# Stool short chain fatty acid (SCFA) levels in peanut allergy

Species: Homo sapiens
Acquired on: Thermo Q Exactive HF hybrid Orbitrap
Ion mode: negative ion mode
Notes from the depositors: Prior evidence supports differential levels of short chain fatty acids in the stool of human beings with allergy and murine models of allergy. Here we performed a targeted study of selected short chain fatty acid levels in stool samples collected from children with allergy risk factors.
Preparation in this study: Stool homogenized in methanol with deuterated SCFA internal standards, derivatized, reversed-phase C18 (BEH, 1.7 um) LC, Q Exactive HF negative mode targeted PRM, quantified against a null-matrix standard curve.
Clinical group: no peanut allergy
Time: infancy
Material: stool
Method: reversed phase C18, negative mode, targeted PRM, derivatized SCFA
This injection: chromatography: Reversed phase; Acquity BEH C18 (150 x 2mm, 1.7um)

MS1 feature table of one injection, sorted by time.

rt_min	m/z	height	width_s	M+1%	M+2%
8.22	437.8491	1.2e4	53	-	-
8.22	494.1206	7.9e3	2	-	-
8.23	312.9359	1.1e4	11	-	-
8.23	162.0190	1.0e4	13	-	-
8.23	351.0953	8.7e3	1	-	-
8.23	227.0926	6.8e3	40	-	-
8.23	199.9394	6.7e3	2	-	-
8.23	168.9197	6.2e3	52	-	-
8.23	362.8764	2.1e4	64	-	-
8.23	226.9180	1.6e4	61	-	-
8.23	255.9222	9.8e3	2	-	-
8.23	375.8443	9.0e3	20	-	-
8.23	199.8987	8.8e3	3	-	-
8.23	356.9414	7.4e3	10	-	-
8.23	162.8385	6.5e3	24	-	-
8.24	247.9240	2.0e4	59	-	-
8.24	244.9480	1.7e4	60	-	-
8.24	182.9212	1.5e4	4	-	-
8.24	159.0656	1.1e4	33	-	-
8.24	163.9408	9.4e3	60	-	-
8.24	481.8776	7.9e3	29	-	-
8.24	228.9636	7.3e3	22	-	-
8.24	255.0699	6.8e3	5	-	-
8.24	183.9127	5.6e3	5	-	-
8.24	411.8556	5.4e3	6	-	-
8.24	216.9371	4.9e3	11	-	-
8.24	157.0864	9.7e3	2	-	-
8.24	316.8879	6.8e3	9	-	-
8.24	218.9633	4.8e3	3	-	-
8.25	256.9555	2.1e4	60	-	-
8.25	228.9942	1.0e4	36	-	-
8.25	339.9121	7.4e3	1	-	-
8.25	301.0311	4.6e3	3	-	-
8.25	294.9851	9.9e3	3	-	-
8.25	232.9447	7.9e3	45	-	-
8.25	309.8706	7.1e3	39	-	-
8.25	354.8963	6.9e3	1	-	-
8.25	242.8753	6.3e3	5	-	-
8.25	184.9182	5.4e3	7	-	-
8.25	298.8879	5.1e3	3	-	-
8.26	241.8827	1.5e4	60	-	-
8.26	280.9386	5.3e3	8	-	-
8.26	226.8997	5.2e3	2	-	-
8.26	239.0151	5.0e3	2	-	-
8.26	339.9112	7.0e3	1	-	-
8.26	171.0195	5.1e3	5	-	-
8.26	278.9715	5.0e3	7	-	-
8.27	235.8611	1.3e4	5	-	-
8.27	180.9288	9.7e3	5	-	-
8.27	194.0568	9.0e3	11	-	-
8.27	171.9465	4.9e3	7	-	-
8.27	251.0929	4.8e3	3	-	-
8.27	323.9009	6.6e3	10	-	-
8.27	489.8303	6.0e3	4	-	-
8.28	369.8615	1.1e4	27	-	-
8.28	199.8985	1.1e4	8	-	-
8.28	388.8920	9.6e3	10	-	-
8.28	350.8590	7.5e3	23	-	-
8.28	210.0406	7.0e3	13	-	-
8.28	164.9987	5.5e3	2	-	-
8.28	182.9213	1.5e4	9	-	-
8.28	267.8484	8.2e3	6	-	-
8.29	168.0297	9.4e3	13	-	-
8.29	290.9496	4.9e3	6	-	-
8.29	259.9197	4.8e3	3	-	-
8.29	264.9098	4.6e3	4	-	-
8.29	248.9190	9.4e3	52	-	-
8.29	339.9104	9.2e3	5	-	-
8.29	475.8607	7.5e3	8	-	-
8.29	210.9370	6.7e3	15	-	-
8.29	243.0105	6.3e3	10	-	-
8.29	295.8823	6.3e3	56	-	-
8.29	299.0269	6.2e3	2	-	-
8.30	375.8787	2.2e4	60	-	-
8.30	365.9029	5.7e3	3	-	-
8.30	179.0345	5.4e3	5	-	-
8.30	307.8566	1.6e4	29	-	-
8.30	154.8978	8.9e3	35	-	-
8.30	294.9852	8.5e3	2	-	-
8.30	207.9186	8.3e3	56	-	-
8.30	232.9982	7.2e3	32	-	-
8.30	360.9750	6.8e3	24	-	-
8.30	177.9517	6.2e3	8	-	-
8.30	207.9759	5.5e3	58	-	-
8.30	316.9066	4.8e3	5	-	-
8.31	253.9554	2.1e4	61	-	-
8.31	224.9993	2.0e4	61	-	-
8.31	225.0485	1.4e4	2	-	-
8.31	228.9029	9.5e3	60	-	-
8.31	269.9066	6.7e3	45	-	-
8.31	366.8881	6.6e3	24	-	-
8.31	247.9627	6.3e3	52	-	-
8.31	256.9375	5.1e3	43	-	-
8.31	354.8965	4.9e3	4	-	-
8.31	242.8778	4.9e3	3	-	-
8.31	210.9294	4.6e3	6	-	-
8.31	204.9665	1.2e4	23	-	-
8.31	248.8873	1.1e4	13	-	-
8.31	168.9233	6.8e3	33	-	-
8.31	318.8755	6.0e3	10	-	-
8.32	271.9215	2.5e4	62	-	-
8.32	337.8897	1.5e4	34	-	-
8.32	273.9189	1.1e4	4	-	-
8.32	214.8920	1.0e4	36	-	-
8.32	199.8993	9.2e3	17	-	-
8.32	365.8899	8.7e3	4	-	-
8.32	301.0311	6.8e3	8	-	-
8.32	214.9486	5.8e3	7	-	-
8.32	292.8709	5.4e3	4	-	-
8.32	287.9132	5.4e3	9	-	-
8.32	468.8978	5.4e3	5	-	-
8.32	163.0394	4.7e3	2	-	-
8.32	218.9703	6.6e3	57	-	-
8.32	267.8872	6.1e3	7	-	-
8.33	181.0157	1.1e4	5	-	-
8.33	239.0151	6.2e3	21	-	-
8.33	207.9841	6.0e3	14	-	-
8.33	289.8907	5.3e3	9	-	-
8.33	410.8133	5.1e3	6	-	-
8.33	208.9344	2.6e4	78	-	-
8.33	174.9964	2.2e4	5	-	-
8.33	445.2013	9.2e3	3	-	-
8.33	415.8675	6.2e3	54	-	-
8.33	219.8626	5.7e3	23	-	-
8.33	482.8783	5.3e3	14	-	-
8.34	293.8854	1.5e4	60	-	-
8.34	424.8190	8.6e3	25	-	-
8.34	199.0022	5.5e3	7	-	-
8.34	169.0501	4.6e3	6	-	-
8.34	295.9058	4.6e3	10	-	-
8.34	174.9260	6.0e3	23	-	-
8.34	443.8320	6.0e3	3	-	-
8.34	171.0195	5.1e3	7	-	-
8.35	174.9145	2.2e4	5	-	-
8.35	294.9856	9.6e3	8	-	-
8.35	275.9066	8.5e3	25	-	-
8.35	165.0187	6.9e3	20	-	-
8.35	369.9225	4.8e3	4	-	-
8.35	348.8598	4.6e3	10	-	-
8.35	283.9474	7.5e3	38	-	-
8.35	160.8414	6.8e3	25	-	-
8.35	272.9547	5.9e3	24	-	-
8.36	156.8947	6.6e3	19	-	-
8.36	342.8254	5.1e3	6	-	-
8.37	276.9224	5.4e3	32	-	-
8.37	193.0503	5.2e3	7	-	-
8.37	385.9767	1.7e4	4	-	-
8.37	458.1441	1.2e4	3	-	-
8.37	288.9370	8.7e3	29	-	-
8.37	242.8765	6.1e3	10	-	-
8.38	352.1750	7.1e3	3	-	-
8.38	181.9372	5.2e3	12	-	-
8.38	379.1942	1.5e4	3	-	-
8.38	189.8704	4.6e3	2	-	-
8.39	315.1919	8.2e3	3	-	-
8.39	259.1555	6.9e3	4	-	-
8.39	423.8435	5.5e3	7	-	-
8.40	354.8965	4.8e3	9	-	-
8.40	229.0719	6.0e3	14	-	-
8.40	255.8225	5.0e3	11	-	-
8.40	453.9275	4.7e3	3	-	-
8.41	365.8899	8.5e3	2	-	-
8.42	237.9248	7.8e3	50	-	-
8.42	243.0110	5.9e3	12	-	-
8.42	225.1678	5.2e3	9	-	-
8.42	164.9987	5.2e3	14	-	-
8.42	191.0711	4.9e3	3	-	-
8.42	290.9497	4.7e3	6	-	-
8.42	485.1050	2.1e4	3	25	-
8.42	480.1131	2.0e4	3	-	-
8.42	174.9969	2.0e4	3	-	-
8.42	235.9909	1.3e4	3	-	-
8.42	181.0161	1.0e4	3	-	-
8.42	455.0913	6.8e3	2	-	-
8.42	492.8067	5.8e3	14	-	-
8.42	230.9000	5.7e3	26	-	-
8.42	329.8391	5.6e3	12	-	-
8.43	453.0942	2.0e4	3	-	-
8.43	229.8744	1.0e4	36	-	-
8.43	166.9073	7.4e3	21	-	-
8.43	418.1144	5.5e3	1	-	-
8.43	415.1020	5.0e3	3	-	-
8.43	170.9849	1.8e4	61	-	-
8.43	393.1727	6.0e3	22	-	-
8.43	237.9078	5.4e3	4	-	-
8.43	180.8124	5.4e3	7	-	-
8.43	468.8977	4.9e3	3	-	-
8.44	174.9149	2.2e4	3	-	-
8.44	182.9214	1.2e4	7	-	-
8.44	249.9195	7.6e3	39	-	-
8.44	207.8778	6.4e3	15	-	-
8.44	216.9666	6.3e3	22	-	-
8.44	266.9104	4.8e3	3	-	-
8.44	235.8624	1.4e4	9	-	-
8.44	180.9295	1.0e4	2	-	-
8.44	170.8704	7.6e3	57	-	-
8.45	392.8472	4.7e3	10	-	-
8.46	290.8740	6.1e3	21	-	-
8.46	320.9042	1.1e4	59	-	-
8.46	435.8949	5.5e3	15	-	-
